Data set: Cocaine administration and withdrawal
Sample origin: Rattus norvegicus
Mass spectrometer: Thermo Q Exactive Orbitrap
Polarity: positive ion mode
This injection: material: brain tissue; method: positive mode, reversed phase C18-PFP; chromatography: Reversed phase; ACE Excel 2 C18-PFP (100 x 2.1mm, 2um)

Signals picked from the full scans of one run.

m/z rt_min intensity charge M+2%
195.0 0.72 6.0e4 - -
182.0 0.72 5.7e4 - -
667.0 0.72 4.1e4 - -
978.2 0.72 3.7e4 - -
434.8 0.72 3.7e4 - -
741.7 0.72 3.0e4 - -
701.8 0.73 6.2e4 1 -
302.0 0.73 6.2e4 - -
446.0 0.73 5.0e4 - -
698.9 0.73 3.8e4 - -
342.1 0.73 3.4e4 - -
977.6 0.73 2.9e4 - -
676.2 0.73 2.6e4 - -
328.1 0.73 7.2e4 - -
303.0 0.73 4.6e4 - -
799.2 0.73 4.5e4 - -
774.7 0.73 4.2e4 - -
796.4 0.73 4.0e4 - -
219.1 0.73 3.9e4 - -
417.0 0.73 3.1e4 - -
612.5 0.73 2.8e4 - -
555.6 0.74 3.4e4 - -
176.1 0.74 1.1e5 - -
337.0 0.74 1.0e5 - -
288.0 0.74 7.8e4 - -
126.1 0.75 5.2e4 - -
361.9 0.75 3.9e4 - -
239.2 0.75 3.8e4 - -
237.3 0.75 2.9e4 - -
700.3 0.75 2.8e4 - -
213.0 0.75 2.8e4 - -
278.1 0.75 2.8e4 - -
541.8 0.75 2.7e4 - -
190.3 0.76 1.1e5 - -
161.2 0.76 6.6e4 - -
295.8 0.76 3.9e4 - -
301.4 0.76 2.9e4 - -
190.1 0.77 7.4e4 - -
238.1 0.77 6.2e4 - -
279.0 0.77 4.0e4 - -
472.1 0.77 3.4e4 - -
235.2 0.77 7.9e4 - -
109.5 0.77 5.6e4 - -
450.6 0.77 4.5e4 1 -
266.1 0.77 4.4e4 - -
137.2 0.77 4.2e4 - -
596.5 0.77 2.9e4 - -
426.9 0.78 6.6e4 - -
369.8 0.78 5.1e4 - -
856.1 0.78 3.8e4 - -
189.1 0.78 3.7e4 - -
704.6 0.78 3.4e4 1 -
155.1 0.78 3.1e4 - -
276.2 0.78 2.7e4 - -
775.7 0.79 5.4e4 1 -
525.0 0.79 2.6e4 - -
856.6 0.79 7.7e4 1 19
606.1 0.79 4.5e4 - -
124.3 0.80 1.1e5 - -
676.8 0.80 3.6e4 - -
757.8 0.80 2.7e4 - -
171.1 0.81 9.2e4 - -
504.1 0.81 6.1e4 - -
775.5 0.81 4.2e4 1 -
311.2 0.81 3.0e4 - -
678.9 0.81 5.0e4 1 -
325.0 0.81 4.5e4 - -
503.4 0.81 3.8e4 - -
577.6 0.81 2.7e4 1 -
184.4 0.82 7.0e4 - -
486.1 0.82 6.4e4 - -
810.0 0.83 4.8e4 1 23
167.1 0.83 3.8e4 - -
403.6 0.83 3.3e4 - -
322.8 0.83 2.8e4 - -
123.1 0.84 6.8e4 - -
212.2 0.85 5.7e4 - -
295.1 0.86 4.2e4 - -
224.1 0.86 3.4e4 - -
135.1 0.87 1.0e5 - -
130.2 0.87 7.4e4 - -
114.2 0.87 7.3e4 - -
103.2 0.87 6.2e4 - -
149.2 0.87 3.5e4 - -
129.2 0.88 1.1e5 - -
351.2 0.88 4.5e4 1 23
251.2 0.88 3.9e4 - -
89.3 0.88 2.7e4 - -
764.8 0.89 1.1e5 1 9
267.2 0.89 7.7e4 1 -
666.0 0.89 5.9e4 - -
180.1 0.89 5.8e4 - -
648.7 0.89 4.8e4 - -
143.2 0.90 5.4e4 - -
192.1 0.90 4.6e4 - -
249.1 0.90 9.5e4 1 -
337.1 0.90 2.8e4 1 23
391.2 0.91 3.9e4 1 11
212.2 0.91 3.8e4 - -
194.1 0.91 3.7e4 - -
434.0 0.92 9.3e4 1 6
416.8 0.92 7.6e4 1 -
514.9 0.92 2.7e4 - -
154.1 0.92 1.1e5 - -
257.1 0.92 8.1e4 - -
176.4 0.92 4.1e4 - -
256.2 0.92 3.8e4 - -
260.2 0.92 3.7e4 - -
348.3 0.93 3.2e4 - -
534.1 0.94 8.1e4 - -
456.0 0.94 6.3e4 1 -
206.5 0.94 5.1e4 - -
298.0 0.94 3.3e4 - -
247.2 0.94 2.8e4 - -
305.0 0.94 2.7e4 - -
158.4 0.94 4.1e4 - -
177.9 0.95 1.1e5 - -
209.1 0.95 9.6e4 - -
179.1 0.96 4.0e4 - -
487.0 0.96 1.1e5 1 -
521.6 0.96 4.7e4 1 -
233.2 0.97 3.7e4 - -
319.0 0.97 3.4e4 - -
311.8 0.98 5.3e4 1 -
157.2 0.99 5.6e4 - -
265.1 0.99 4.9e4 - -
212.1 0.99 3.8e4 - -
286.0 0.99 5.4e4 - -
238.1 0.99 4.1e4 - -
242.6 0.99 4.0e4 - -
195.0 0.99 2.7e4 - -
946.1 1.00 5.1e4 1 14
89.4 1.00 3.0e4 - -
148.1 1.01 7.7e4 - -
882.1 1.01 3.9e4 - -
225.0 1.02 7.3e4 1 -
845.3 1.02 6.9e4 - -
926.8 1.02 6.2e4 - -
224.1 1.02 3.5e4 - -
101.2 1.03 3.3e4 - -
144.3 1.03 3.1e4 - -
567.4 1.03 2.7e4 - -
247.1 1.04 7.0e4 - -
454.2 1.04 5.8e4 1 -
810.8 1.04 5.1e4 1 -
641.6 1.04 4.7e4 1 -
273.5 1.04 3.2e4 - -
828.1 1.05 8.8e4 - -
227.6 1.05 7.5e4 - -
242.2 1.05 2.9e4 - -
168.2 1.05 6.8e4 - -
183.1 1.05 2.6e4 - -
335.9 1.06 4.7e4 - -
325.8 1.06 3.2e4 - -
282.8 1.06 3.1e4 - -
261.7 1.07 9.3e4 1 -
108.3 1.07 8.5e4 - -
203.2 1.07 8.4e4 - -
279.8 1.07 8.4e4 1 -
192.1 1.07 5.6e4 - -
246.2 1.07 3.8e4 - -
99.2 1.07 3.2e4 - -
230.0 1.07 2.7e4 - -
109.1 1.07 8.4e4 - -
277.0 1.07 3.2e4 - -
143.2 1.07 3.2e4 - -
292.2 1.07 2.9e4 1 -
926.4 1.07 2.8e4 1 -
305.3 1.07 2.7e4 - -
996.9 1.08 5.9e4 - -
260.8 1.08 5.4e4 - -
371.0 1.08 4.1e4 - -
927.9 1.08 3.9e4 - -
996.0 1.08 3.5e4 - -
176.1 1.09 1.0e5 - -
840.1 1.09 9.1e4 1 -
352.8 1.09 8.0e4 - -
839.0 1.09 4.5e4 - -
932.6 1.09 3.2e4 - -
848.9 1.09 3.0e4 - -
941.8 1.09 2.9e4 - -
925.3 1.09 4.4e4 - -
916.7 1.09 3.5e4 - -
656.5 1.10 9.4e4 1 -
655.7 1.10 6.7e4 - -
213.0 1.10 4.9e4 - -
994.1 1.10 4.3e4 - -
824.0 1.10 3.4e4 - -
304.1 1.10 8.1e4 - -
992.7 1.10 7.2e4 1 -
107.2 1.10 6.8e4 - -
320.6 1.10 5.1e4 - -
908.5 1.10 4.1e4 1 26
136.3 1.10 4.1e4 - -
244.5 1.10 3.8e4 - -
301.9 1.11 1.0e5 1 -
485.6 1.11 1.0e5 1 -
533.7 1.11 6.6e4 - -
701.1 1.11 4.9e4 - -
982.3 1.11 4.7e4 1 -
200.8 1.11 3.8e4 - -
989.5 1.11 3.5e4 - -
485.0 1.11 3.2e4 - -
319.9 1.11 3.1e4 - -
653.5 1.12 4.0e4 - -
898.3 1.12 3.8e4 1 -
971.8 1.12 3.4e4 - -
346.8 1.12 3.1e4 - -
345.8 1.12 6.9e4 - -
454.1 1.13 6.6e4 1 -
296.9 1.13 6.4e4 - -
261.3 1.13 6.1e4 - -
333.7 1.13 5.4e4 - -
285.8 1.13 5.1e4 - -
289.0 1.13 4.9e4 - -
262.2 1.13 4.0e4 - -
350.0 1.13 3.7e4 - -
375.1 1.13 2.8e4 1 -
472.5 1.13 2.7e4 - -
273.0 1.14 1.1e5 1 16
250.1 1.14 1.0e5 1 -
415.7 1.14 9.4e4 1 -
258.2 1.14 6.1e4 - -
215.2 1.14 4.5e4 - -
452.6 1.14 4.1e4 - -
497.6 1.14 4.0e4 1 20
375.6 1.14 3.3e4 1 -
216.2 1.14 2.7e4 - -
113.2 1.14 6.5e4 - -
189.1 1.14 3.8e4 - -
162.3 1.14 3.7e4 - -
349.3 1.14 3.2e4 - -
194.2 1.15 3.9e4 - -
217.1 1.15 3.3e4 - -
194.7 1.16 9.6e4 - -
105.2 1.16 6.3e4 - -
180.2 1.16 8.1e4 - -
80.2 1.16 8.0e4 - -
88.2 1.16 6.9e4 - -
224.1 1.18 6.5e4 - -
234.0 1.19 3.0e4 - -
122.4 1.20 2.8e4 - -
209.9 1.21 3.7e4 - -
238.1 1.21 3.7e4 - -
649.5 1.21 3.4e4 1 -
677.5 1.21 2.6e4 - -
227.5 1.22 3.9e4 - -
372.0 1.22 3.7e4 1 -
211.1 1.22 3.6e4 - -
126.1 1.22 3.0e4 - -
338.7 1.22 2.8e4 - -
730.6 1.23 3.6e4 1 16
666.6 1.24 1.0e5 1 14
258.2 1.24 8.5e4 - -
675.2 1.24 8.2e4 1 -
649.0 1.24 6.1e4 - -
144.2 1.24 6.1e4 - -
324.0 1.24 3.8e4 - -
685.2 1.24 3.1e4 - -
756.2 1.24 7.3e4 - -
667.2 1.24 6.2e4 - -
730.0 1.24 5.1e4 - -
811.7 1.24 4.9e4 - -
765.7 1.24 2.7e4 - -
837.4 1.25 7.0e4 1 -
756.8 1.25 4.4e4 - -
810.8 1.25 4.4e4 - -
846.7 1.25 3.2e4 - -
255.4 1.25 3.1e4 - -
847.7 1.25 2.8e4 - -
895.8 1.25 9.5e4 1 20
972.8 1.25 9.0e4 1 -
823.4 1.25 7.7e4 1 -
890.9 1.25 5.5e4 1 -
815.6 1.25 5.2e4 1 -
891.7 1.25 4.9e4 1 -
815.0 1.25 4.4e4 - -
910.3 1.25 3.8e4 1 -
977.6 1.26 6.5e4 - -
360.2 1.26 6.3e4 - -
909.6 1.26 5.3e4 1 17
985.9 1.26 5.1e4 1 -
905.1 1.26 4.8e4 - -
304.2 1.26 3.3e4 - -
981.3 1.26 2.8e4 - -
966.9 1.26 2.8e4 - -
977.1 1.27 1.1e5 - -
982.2 1.27 8.6e4 - -
971.9 1.27 8.1e4 - -
269.2 1.27 6.3e4 - -
985.4 1.27 4.2e4 - -
456.3 1.27 4.0e4 - -
146.2 1.27 3.8e4 - -
478.2 1.27 4.2e4 1 15
990.8 1.28 6.4e4 1 -
204.2 1.28 4.8e4 - -
330.0 1.28 4.7e4 - -
177.2 1.28 4.6e4 - -
129.2 1.28 4.2e4 - -
442.2 1.28 3.7e4 1 -
253.1 1.29 5.3e4 - -
172.2 1.29 3.5e4 - -
383.4 1.29 3.0e4 - -
353.0 1.29 1.0e5 - -
376.2 1.29 7.4e4 - -
240.4 1.29 6.3e4 - -
298.1 1.29 5.2e4 - -
369.7 1.29 3.7e4 - -
200.2 1.29 3.6e4 - -
89.3 1.29 3.1e4 - -
148.1 1.30 8.2e4 - -
161.3 1.30 5.1e4 - -
213.1 1.30 3.7e4 - -
325.0 1.30 3.3e4 - -
157.1 1.31 4.9e4 - -
314.8 1.31 8.3e4 - -
373.3 1.31 5.0e4 - -
193.1 1.31 4.1e4 - -
329.5 1.31 2.8e4 - -
370.9 1.32 1.1e5 1 -
375.1 1.32 1.1e5 - -
366.0 1.32 4.7e4 - -
753.5 1.32 4.1e4 1 -
277.5 1.32 3.5e4 - -
83.0 1.32 3.3e4 - -
189.2 1.32 3.2e4 - -
749.0 1.32 2.9e4 - -
674.7 1.33 8.9e4 - -
749.6 1.33 5.7e4 1 -
261.3 1.33 5.6e4 - -
269.2 1.33 4.5e4 - -
671.8 1.33 4.0e4 - -
425.0 1.33 3.3e4 - -
367.0 1.33 3.1e4 - -
669.7 1.33 8.2e4 - -
190.1 1.33 7.8e4 - -
488.0 1.33 6.1e4 - -
913.1 1.33 2.8e4 - -
262.0 1.34 7.7e4 - -
592.6 1.34 4.8e4 - -
544.0 1.34 4.7e4 1 -
203.2 1.34 3.7e4 - -
607.7 1.34 3.3e4 - -
278.2 1.35 5.4e4 - -
234.1 1.35 4.6e4 - -
206.2 1.35 3.7e4 - -
263.0 1.35 3.1e4 - -
210.0 1.35 3.0e4 - -
361.2 1.35 1.0e5 1 -
400.0 1.35 6.0e4 1 -
255.4 1.36 1.2e5 1 16
364.0 1.36 1.0e5 - -
348.9 1.36 8.3e4 1 -
510.0 1.36 7.3e4 1 -
209.2 1.36 3.2e4 - -
232.2 1.36 2.8e4 - -
314.2 1.37 3.4e4 - -
383.0 1.37 1.2e5 1 -
151.0 1.37 1.1e5 - -
226.2 1.37 4.7e4 - -
258.1 1.37 4.0e4 - -
311.1 1.37 3.9e4 - -
466.6 1.37 3.1e4 - -
218.1 1.38 6.2e4 - -
143.2 1.38 3.7e4 - -
485.8 1.39 4.3e4 - -
357.0 1.40 4.4e4 1 -
230.2 1.40 4.0e4 - -
98.0 1.40 3.1e4 - -
208.2 1.40 4.7e4 - -
259.1 1.41 6.6e4 - -
331.0 1.41 6.0e4 - -
219.1 1.41 3.3e4 - -
339.3 1.41 3.2e4 - -
304.2 1.41 3.1e4 - -
211.0 1.41 2.7e4 - -
176.2 1.42 4.9e4 - -
190.2 1.42 3.1e4 - -
247.1 1.42 2.9e4 - -
265.9 1.42 7.4e4 - -
468.2 1.42 5.1e4 - -
461.6 1.42 4.7e4 1 -
268.1 1.43 1.1e5 - -
468.4 1.43 6.7e4 - -
461.8 1.43 6.6e4 - -
479.8 1.43 4.1e4 - -
316.5 1.43 3.7e4 - -
288.2 1.43 3.6e4 - -
83.0 1.44 3.2e4 - -
937.5 1.44 3.0e4 - -
578.7 1.44 2.7e4 - -
193.0 1.44 5.4e4 - -
235.1 1.44 4.6e4 - -
173.0 1.44 3.4e4 - -
311.9 1.44 3.0e4 - -
406.7 1.45 8.7e4 - -
293.4 1.45 3.6e4 - -
335.0 1.45 3.1e4 - -
299.9 1.46 6.8e4 - -
389.9 1.46 5.9e4 - -
